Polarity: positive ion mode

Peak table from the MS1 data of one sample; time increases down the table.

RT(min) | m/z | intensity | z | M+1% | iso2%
0.04 | 112.963 | 8.7e0 | - | - | -
0.09 | 128.955 | 2.2e1 | - | - | -
0.13 | 258.891 | 9.1e0 | - | - | -
0.16 | 135.946 | 9.1e0 | - | - | -
0.23 | 118.946 | 9.6e0 | - | - | -
0.25 | 128.956 | 2.5e1 | - | - | -
0.26 | 155.005 | 1.9e1 | - | - | -
0.26 | 102.091 | 1.8e1 | - | - | -
0.26 | 142.965 | 1.8e1 | - | - | -
0.27 | 185.987 | 1.3e1 | - | - | -
0.27 | 114.970 | 1.2e1 | - | - | -
0.28 | 143.959 | 2.2e1 | - | - | -
0.29 | 135.944 | 9.1e0 | - | - | -
0.30 | 158.967 | 4.7e1 | - | - | -
0.34 | 143.963 | 2.6e1 | - | - | -
0.35 | 155.002 | 2.0e1 | - | - | -
0.35 | 201.009 | 1.0e1 | - | - | -
0.36 | 102.094 | 2.2e1 | - | - | -
0.38 | 158.964 | 4.6e1 | - | - | -
0.38 | 139.969 | 1.7e1 | - | - | -
0.38 | 102.090 | 1.3e1 | - | - | -
0.40 | 117.937 | 1.6e1 | - | - | -
0.41 | 130.971 | 2.6e1 | - | - | -
0.42 | 128.952 | 2.0e1 | - | - | -
0.43 | 142.965 | 1.7e1 | - | - | -
0.46 | 117.943 | 1.5e1 | - | - | -
0.46 | 128.955 | 2.2e1 | - | - | -
0.51 | 158.968 | 4.1e1 | - | - | -
0.55 | 102.092 | 1.7e1 | - | - | -
0.55 | 158.007 | 1.1e1 | - | - | -
0.56 | 102.097 | 1.6e1 | - | - | -
0.62 | 115.966 | 9.4e0 | - | - | -
0.63 | 142.963 | 1.4e1 | - | - | -
0.63 | 118.949 | 9.1e0 | - | - | -
0.63 | 158.966 | 4.3e1 | - | - | -
0.63 | 128.955 | 2.3e1 | - | - | -
0.63 | 114.978 | 1.1e1 | - | - | -
0.66 | 130.969 | 2.3e1 | - | - | -
0.66 | 143.966 | 2.1e1 | - | - | -
0.66 | 102.093 | 1.6e1 | - | - | -
0.68 | 146.171 | 1.9e1 | - | - | -
0.69 | 186.963 | 2.1e1 | - | - | -
0.69 | 110.544 | 1.8e1 | - | - | -
0.69 | 146.163 | 1.2e1 | - | - | -
0.70 | 441.884 | 5.5e1 | - | - | -
0.70 | 131.041 | 4.8e1 | - | - | -
0.70 | 386.929 | 4.7e1 | - | - | -
0.70 | 327.898 | 4.7e1 | - | - | -
0.70 | 525.909 | 4.2e1 | - | - | -
0.70 | 152.044 | 2.2e1 | - | - | -
0.70 | 900.784 | 1.8e1 | - | - | -
0.70 | 683.819 | 1.3e1 | - | - | -
0.71 | 555.863 | 5.6e1 | - | - | -
0.71 | 412.925 | 5.5e1 | - | - | -
0.71 | 443.879 | 3.2e1 | - | - | -
0.71 | 271.953 | 2.8e1 | - | - | -
0.71 | 582.897 | 2.5e1 | - | - | -
0.71 | 171.075 | 2.4e1 | - | - | -
0.71 | 785.829 | 2.1e1 | - | - | -
0.71 | 116.989 | 2.0e1 | - | - | -
0.71 | 267.934 | 1.5e1 | - | - | -
0.71 | 110.265 | 1.3e1 | - | - | -
0.71 | 110.319 | 1.0e1 | - | - | -
0.72 | 130.044 | 5.5e1 | - | - | -
0.72 | 147.056 | 4.9e1 | - | - | -
0.72 | 244.874 | 4.5e1 | - | - | -
0.72 | 272.957 | 2.9e1 | - | - | -
0.72 | 500.895 | 2.3e1 | - | - | -
0.73 | 100.027 | 5.2e1 | - | - | -
0.73 | 123.044 | 4.2e1 | - | - | -
0.73 | 300.909 | 3.9e1 | - | - | -
0.73 | 330.862 | 3.8e1 | - | - | -
0.73 | 117.948 | 2.5e1 | - | - | -
0.73 | 218.990 | 1.6e1 | - | - | -
0.79 | 1012.475 | 4.7e1 | - | - | -
0.83 | 296.073 | 5.0e1 | - | - | -
0.84 | 682.692 | 3.0e1 | - | - | -
0.84 | 176.897 | 2.7e1 | - | - | -
0.84 | 304.159 | 2.1e1 | - | - | -
0.85 | 131.058 | 4.7e1 | - | - | -
0.85 | 120.068 | 5.4e1 | - | - | -
0.86 | 249.040 | 4.7e1 | - | - | -
0.86 | 203.057 | 4.2e1 | - | - | -
0.86 | 458.882 | 1.4e1 | - | - | -
0.89 | 159.054 | 5.1e1 | - | - | -
0.92 | 115.044 | 5.1e1 | - | - | -
0.92 | 541.145 | 4.6e1 | - | - | -
0.92 | 134.049 | 4.3e1 | - | - | -
0.92 | 193.070 | 4.3e1 | - | - | -
0.92 | 446.195 | 2.0e1 | - | - | -
0.93 | 558.088 | 5.7e1 | - | - | -
0.93 | 462.197 | 4.6e1 | - | - | -
0.93 | 385.096 | 4.4e1 | - | - | -
0.93 | 322.092 | 3.6e1 | - | - | -
0.93 | 1348.432 | 1.8e1 | - | - | -
0.94 | 514.136 | 5.0e1 | - | - | -
0.94 | 448.177 | 4.6e1 | - | - | -
0.94 | 381.548 | 3.9e1 | - | - | -
0.94 | 133.062 | 3.7e1 | - | - | -
0.95 | 396.045 | 4.9e1 | - | - | -
0.95 | 1139.249 | 4.1e1 | - | - | -
0.95 | 836.140 | 4.0e1 | 1 | 77 | -
0.95 | 451.050 | 1.7e1 | - | - | -
0.95 | 843.168 | 1.5e1 | - | - | -
0.96 | 860.124 | 3.6e1 | - | - | -
0.96 | 553.071 | 2.5e1 | - | - | -
0.96 | 744.111 | 2.4e1 | - | - | -
0.96 | 145.047 | 1.6e1 | - | - | -
0.97 | 585.105 | 3.5e1 | - | - | -
0.98 | 244.994 | 5.0e1 | - | - | -
0.98 | 174.896 | 3.0e1 | - | - | -
0.98 | 565.061 | 2.2e1 | - | - | -
0.98 | 143.036 | 2.0e1 | - | - | -
0.98 | 652.948 | 1.7e1 | - | - | -
0.99 | 244.002 | 3.5e1 | - | - | -
0.99 | 995.033 | 1.8e1 | - | - | -
0.99 | 113.028 | 1.7e1 | - | - | -
0.99 | 679.033 | 1.5e1 | - | - | -
0.99 | 554.951 | 1.3e1 | - | - | -
1.00 | 277.984 | 2.7e1 | - | - | -
1.00 | 138.058 | 1.8e1 | - | - | -
1.01 | 723.199 | 3.2e1 | - | - | -
1.01 | 184.076 | 1.4e1 | - | - | -
1.01 | 123.050 | 2.4e1 | - | - | -
1.03 | 875.091 | 9.1e0 | - | - | -
1.04 | 874.073 | 1.5e1 | - | - | -
1.04 | 104.069 | 9.9e0 | - | - | -
1.05 | 127.042 | 2.8e1 | - | - | -
1.05 | 495.035 | 2.6e1 | - | - | -
1.05 | 837.121 | 2.3e1 | - | - | -
1.05 | 494.030 | 1.3e1 | - | - | -
1.06 | 368.005 | 1.2e1 | - | - | -
1.07 | 127.039 | 2.6e1 | - | - | -
1.07 | 102.093 | 1.4e1 | - | - | -
1.07 | 349.993 | 1.1e1 | - | - | -
1.07 | 433.029 | 1.8e1 | - | - | -
1.08 | 275.999 | 3.2e1 | - | - | -
1.09 | 334.963 | 1.0e1 | - | - | -
1.11 | 265.024 | 3.2e1 | - | - | -
1.12 | 116.074 | 9.1e0 | - | - | -
1.12 | 113.966 | 2.1e1 | - | - | -
1.13 | 286.930 | 1.7e1 | - | - | -
1.14 | 265.018 | 1.8e1 | - | - | -
1.14 | 102.091 | 1.4e1 | - | - | -
1.14 | 138.064 | 1.0e1 | - | - | -
1.15 | 322.973 | 3.3e1 | - | - | -
1.15 | 189.045 | 2.4e1 | - | - | -
1.15 | 393.992 | 2.1e1 | - | - | -
1.16 | 157.017 | 3.6e1 | - | - | -
1.16 | 205.956 | 2.6e1 | - | - | -
1.16 | 115.043 | 2.1e1 | - | - | -
1.16 | 102.056 | 9.7e0 | - | - | -
1.17 | 169.016 | 1.3e1 | - | - | -
1.17 | 348.079 | 1.2e1 | - | - | -
1.17 | 105.115 | 9.1e0 | - | - | -
1.20 | 165.060 | 4.6e1 | - | - | -
1.20 | 150.067 | 1.7e1 | - | - | -
1.20 | 116.070 | 1.2e1 | - | - | -
1.21 | 230.998 | 3.4e1 | - | - | -
1.22 | 543.138 | 2.5e1 | - | - | -
1.22 | 127.044 | 1.9e1 | - | - | -
1.23 | 115.040 | 2.0e1 | - | - | -
1.23 | 363.010 | 2.4e1 | - | - | -
1.24 | 130.050 | 2.5e1 | - | - | -
1.25 | 128.958 | 1.5e1 | - | - | -
1.27 | 231.002 | 2.3e1 | - | - | -
1.27 | 147.080 | 2.0e1 | - | - | -
1.27 | 276.003 | 1.6e1 | - | - | -
1.28 | 247.043 | 1.7e1 | - | - | -
1.29 | 277.110 | 4.1e1 | - | - | -
1.29 | 141.962 | 4.0e1 | - | - | -
1.29 | 113.967 | 2.5e1 | - | - | -
1.29 | 306.000 | 9.1e0 | - | - | -
1.29 | 104.107 | 3.8e1 | 1 | 13 | -
1.29 | 276.122 | 1.2e1 | - | - | -
1.30 | 259.969 | 1.5e1 | - | - | -
1.31 | 157.016 | 3.1e1 | - | - | -
1.32 | 145.969 | 2.1e1 | - | - | -
1.32 | 101.024 | 1.5e1 | - | - | -
1.33 | 136.063 | 3.6e1 | - | - | -
1.33 | 112.052 | 2.9e1 | - | - | -
1.33 | 242.562 | 2.7e1 | - | - | -
1.33 | 130.091 | 2.4e1 | - | - | -
1.33 | 189.043 | 2.4e1 | - | - | -
1.33 | 115.045 | 2.3e1 | - | - | -
1.34 | 261.061 | 2.0e1 | - | - | -
1.35 | 139.004 | 3.6e1 | - | - | -
1.36 | 193.931 | 1.1e1 | - | - | -
1.37 | 335.952 | 1.8e1 | - | - | -
1.38 | 165.057 | 3.4e1 | - | - | -
1.38 | 158.971 | 1.8e1 | - | - | -
1.38 | 201.964 | 1.0e1 | - | - | -
1.39 | 102.094 | 1.3e1 | - | - | -
1.41 | 113.966 | 2.4e1 | - | - | -
1.41 | 145.054 | 9.1e0 | - | - | -
1.42 | 102.059 | 1.4e1 | - | - | -
1.42 | 114.975 | 9.5e0 | - | - | -
1.42 | 166.062 | 8.9e0 | - | - | -
1.43 | 104.055 | 3.7e1 | - | - | -
1.44 | 185.006 | 2.2e1 | - | - | -
1.45 | 113.970 | 2.1e1 | - | - | -
1.46 | 287.989 | 1.6e1 | - | - | -
1.46 | 329.948 | 9.8e0 | - | - | -
1.47 | 143.964 | 1.5e1 | - | - | -
1.49 | 143.036 | 4.7e1 | - | - | -
1.49 | 462.990 | 4.5e1 | - | - | -
1.49 | 405.990 | 3.9e1 | - | - | -
1.49 | 244.003 | 1.9e1 | - | - | -
1.49 | 431.990 | 1.4e1 | - | - | -
1.49 | 589.066 | 1.2e1 | - | - | -
1.50 | 450.989 | 5.6e1 | 1 | 40 | -
1.50 | 227.026 | 4.0e1 | - | - | -
1.50 | 201.962 | 2.7e1 | - | - | -
1.50 | 187.022 | 1.6e1 | - | - | -
1.51 | 409.024 | 5.1e1 | - | - | -
1.51 | 215.017 | 3.7e1 | - | - | -
1.51 | 391.991 | 2.2e1 | - | - | -
1.51 | 421.014 | 2.0e1 | - | - | -
1.51 | 394.990 | 5.7e1 | - | - | -
1.51 | 140.005 | 1.7e1 | - | - | -
1.51 | 436.994 | 1.4e1 | - | - | -
1.52 | 147.033 | 5.0e1 | - | - | -
1.52 | 347.976 | 1.8e1 | - | - | -
1.53 | 406.152 | 3.2e1 | - | - | -
1.53 | 348.081 | 2.2e1 | - | - | -
1.55 | 229.161 | 4.3e1 | - | - | -
1.55 | 130.051 | 3.7e1 | - | - | -
1.55 | 175.115 | 9.1e0 | - | - | -
1.56 | 115.046 | 9.2e0 | - | - | -
1.57 | 256.125 | 1.2e1 | - | - | -
1.59 | 142.963 | 9.1e0 | - | - | -
1.60 | 141.965 | 5.2e1 | - | - | -
1.61 | 158.967 | 2.7e1 | - | - | -
1.61 | 185.952 | 1.0e1 | - | - | -
1.62 | 228.975 | 2.6e1 | - | - | -
1.62 | 170.087 | 1.3e1 | - | - | -
1.62 | 143.033 | 9.6e0 | - | - | -
1.64 | 143.960 | 1.7e1 | - | - | -
1.68 | 170.079 | 1.4e1 | - | - | -
1.70 | 157.025 | 8.5e0 | - | - | -
1.71 | 104.106 | 1.1e1 | - | - | -
1.73 | 229.163 | 1.2e1 | - | - | -
1.73 | 113.040 | 1.0e1 | - | - | -
1.73 | 114.977 | 8.6e0 | - | - | -
1.74 | 124.051 | 1.9e1 | - | - | -
1.76 | 130.967 | 1.5e1 | - | - | -
1.77 | 121.069 | 2.1e1 | - | - | -
1.78 | 121.065 | 1.6e1 | - | - | -
1.78 | 102.093 | 1.5e1 | - | - | -
1.79 | 128.954 | 2.0e1 | - | - | -
1.79 | 143.960 | 9.4e0 | - | - | -
1.80 | 130.973 | 2.2e1 | - | - | -
1.80 | 104.113 | 1.0e1 | - | - | -
1.81 | 514.130 | 4.3e1 | - | - | -
1.82 | 645.187 | 2.4e1 | - | - | -
1.82 | 385.096 | 1.9e1 | - | - | -
1.82 | 816.270 | 1.8e1 | - | - | -
1.82 | 190.074 | 1.2e1 | - | - | -
1.82 | 245.074 | 1.2e1 | - | - | -
1.83 | 113.037 | 5.5e1 | - | - | -
1.84 | 102.095 | 1.6e1 | - | - | -
1.86 | 219.138 | 2.5e1 | - | - | -
1.86 | 283.137 | 1.4e1 | - | - | -
1.87 | 308.090 | 5.4e1 | - | - | -
1.87 | 667.064 | 1.3e1 | - | - | -
1.88 | 355.081 | 4.2e1 | - | - | -
1.88 | 119.052 | 3.6e1 | - | - | -
1.88 | 189.956 | 2.6e1 | - | - | -
1.88 | 298.574 | 2.4e1 | - | - | -
1.88 | 471.050 | 1.6e1 | - | - | -
1.88 | 243.058 | 1.0e1 | - | - | -
1.88 | 121.071 | 9.1e0 | - | - | -
1.89 | 152.060 | 4.9e1 | - | - | -
1.89 | 290.984 | 4.2e1 | - | - | -
1.89 | 241.158 | 4.1e1 | - | - | -
1.89 | 347.058 | 2.4e1 | - | - | -
1.89 | 538.140 | 1.8e1 | 1 | 45 | -
1.89 | 213.123 | 1.5e1 | - | - | -
1.89 | 275.572 | 1.1e1 | - | - | -
1.89 | 260.169 | 3.4e1 | - | - | -
1.90 | 170.048 | 3.7e1 | - | - | -
1.92 | 233.155 | 2.3e1 | - | - | -
1.92 | 142.054 | 1.7e1 | - | - | -
1.92 | 188.059 | 1.4e1 | - | - | -
1.93 | 169.016 | 3.3e1 | - | - | -
1.93 | 613.152 | 2.8e1 | - | - | -
1.93 | 102.093 | 1.3e1 | - | - | -
1.95 | 349.082 | 3.5e1 | - | - | -
1.96 | 116.076 | 1.5e1 | - | - | -
1.97 | 247.130 | 2.6e1 | - | - | -
1.99 | 137.061 | 2.5e1 | - | - | -
1.99 | 155.004 | 1.5e1 | - | - | -
2.00 | 158.967 | 3.8e1 | - | - | -
2.00 | 182.079 | 1.4e1 | - | - | -
2.00 | 311.134 | 1.3e1 | - | - | -
2.00 | 311.129 | 1.7e1 | - | - | -
2.01 | 114.973 | 9.1e0 | - | - | -
2.03 | 116.074 | 3.3e1 | - | - | -
2.06 | 435.214 | 1.1e1 | - | - | -
2.10 | 158.963 | 4.2e1 | - | - | -
2.11 | 184.066 | 1.9e1 | - | - | -
2.13 | 128.955 | 2.2e1 | - | - | -
2.13 | 348.127 | 1.4e1 | - | - | -
2.13 | 130.053 | 9.1e0 | - | - | -
2.14 | 384.029 | 9.1e0 | - | - | -
2.15 | 132.103 | 3.1e1 | - | - | -
2.16 | 123.044 | 1.0e1 | - | - | -
2.16 | 185.985 | 8.4e0 | - | - | -
2.17 | 166.091 | 8.8e0 | - | - | -
2.18 | 478.113 | 1.9e1 | - | - | -
2.18 | 481.117 | 1.3e1 | - | - | -
2.19 | 568.153 | 1.7e1 | - | - | -
2.20 | 241.153 | 9.1e0 | - | - | -
2.21 | 145.937 | 1.1e1 | - | - | -
2.22 | 186.960 | 1.5e1 | - | - | -
2.22 | 150.054 | 1.0e1 | - | - | -
2.25 | 145.963 | 9.9e0 | - | - | -
2.26 | 203.142 | 5.1e1 | - | - | -
2.26 | 306.181 | 1.2e1 | - | - | -
2.26 | 177.103 | 9.1e0 | - | - | -
2.27 | 239.110 | 2.1e1 | - | - | -
2.27 | 296.132 | 4.2e1 | - | - | -
2.27 | 209.050 | 2.5e1 | - | - | -
2.30 | 539.146 | 9.1e0 | - | - | -
2.31 | 128.955 | 2.9e1 | - | - | -
2.32 | 189.126 | 4.8e1 | - | - | -
2.32 | 286.148 | 2.5e1 | - | - | -
2.32 | 388.224 | 2.2e1 | - | - | -
2.33 | 283.141 | 4.2e1 | - | - | -
2.35 | 215.149 | 2.4e1 | - | - | -
2.35 | 297.109 | 1.7e1 | - | - | -
2.35 | 139.039 | 1.3e1 | - | - | -
2.35 | 158.005 | 1.2e1 | - | - | -
2.35 | 185.985 | 1.0e1 | - | - | -
2.36 | 102.094 | 1.9e1 | - | - | -
2.38 | 217.158 | 5.6e1 | - | - | -
2.39 | 113.967 | 5.5e1 | - | - | -
2.39 | 318.166 | 2.3e1 | - | - | -
2.39 | 459.219 | 1.7e1 | - | - | -
2.39 | 111.021 | 1.5e1 | - | - | -
2.41 | 179.055 | 3.3e1 | - | - | -
2.43 | 328.203 | 3.1e1 | - | - | -
2.43 | 187.063 | 2.4e1 | - | - | -
2.44 | 158.006 | 1.4e1 | - | - | -
2.44 | 114.975 | 1.4e1 | - | - | -
2.44 | 169.054 | 3.9e1 | - | - | -
2.47 | 171.153 | 9.1e0 | - | - | -
2.48 | 155.002 | 2.2e1 | - | - | -
2.49 | 111.019 | 1.3e1 | - | - | -
2.49 | 158.965 | 5.4e1 | - | - | -
2.49 | 128.954 | 2.2e1 | - | - | -
2.50 | 111.026 | 1.0e1 | - | - | -
2.51 | 145.930 | 1.1e1 | - | - | -
2.52 | 318.168 | 1.4e1 | - | - | -
2.54 | 103.056 | 5.6e1 | - | - | -
2.54 | 107.052 | 2.7e1 | - | - | -
2.54 | 168.090 | 2.6e1 | - | - | -
2.55 | 130.972 | 2.2e1 | - | - | -
2.55 | 389.209 | 1.6e1 | - | - | -
2.56 | 745.385 | 3.3e1 | - | - | -
2.58 | 344.088 | 2.6e1 | - | - | -
2.59 | 158.962 | 4.3e1 | - | - | -
2.60 | 311.128 | 3.0e1 | - | - | -
2.60 | 338.102 | 1.6e1 | - | - | -
2.61 | 295.137 | 3.0e1 | - | - | -
2.62 | 368.097 | 4.2e1 | - | - | -
2.63 | 370.008 | 4.4e1 | - | - | -
2.64 | 404.157 | 4.5e1 | - | - | -
2.64 | 422.159 | 3.4e1 | - | - | -
2.66 | 382.179 | 2.7e1 | - | - | -
2.66 | 195.130 | 2.5e1 | - | - | -
2.68 | 158.009 | 2.1e1 | - | - | -
2.69 | 113.967 | 5.2e1 | - | - | -
2.72 | 132.109 | 1.1e1 | - | - | -
2.73 | 331.211 | 2.0e1 | - | - | -
2.74 | 279.138 | 5.2e1 | - | - | -
2.75 | 158.085 | 1.5e1 | - | - | -
2.75 | 112.016 | 1.0e1 | - | - | -
2.77 | 219.055 | 5.0e1 | - | - | -
2.77 | 243.136 | 2.8e1 | - | - | -
2.77 | 111.025 | 1.6e1 | - | - | -
2.77 | 185.130 | 1.5e1 | - | - | -
2.77 | 115.970 | 1.3e1 | - | - | -
2.77 | 100.510 | 1.0e1 | - | - | -
2.78 | 155.002 | 2.5e1 | - | - | -
2.78 | 143.115 | 9.1e0 | - | - | -
2.79 | 260.168 | 5.2e1 | - | - | -
2.79 | 130.969 | 3.3e1 | - | - | -
2.79 | 128.953 | 3.3e1 | - | - | -
2.79 | 422.177 | 1.5e1 | - | - | -
2.80 | 143.961 | 1.1e1 | - | - | -
2.82 | 346.209 | 1.9e1 | - | - | -
2.83 | 111.020 | 1.4e1 | - | - | -
2.84 | 157.139 | 1.5e1 | - | - | -
2.85 | 132.101 | 2.4e1 | - | - | -
2.87 | 189.125 | 3.4e1 | - | - | -
2.87 | 128.954 | 3.3e1 | - | - | -
2.88 | 114.975 | 1.2e1 | - | - | -
2.88 | 115.967 | 1.0e1 | - | - | -
2.89 | 231.178 | 5.5e1 | - | - | -
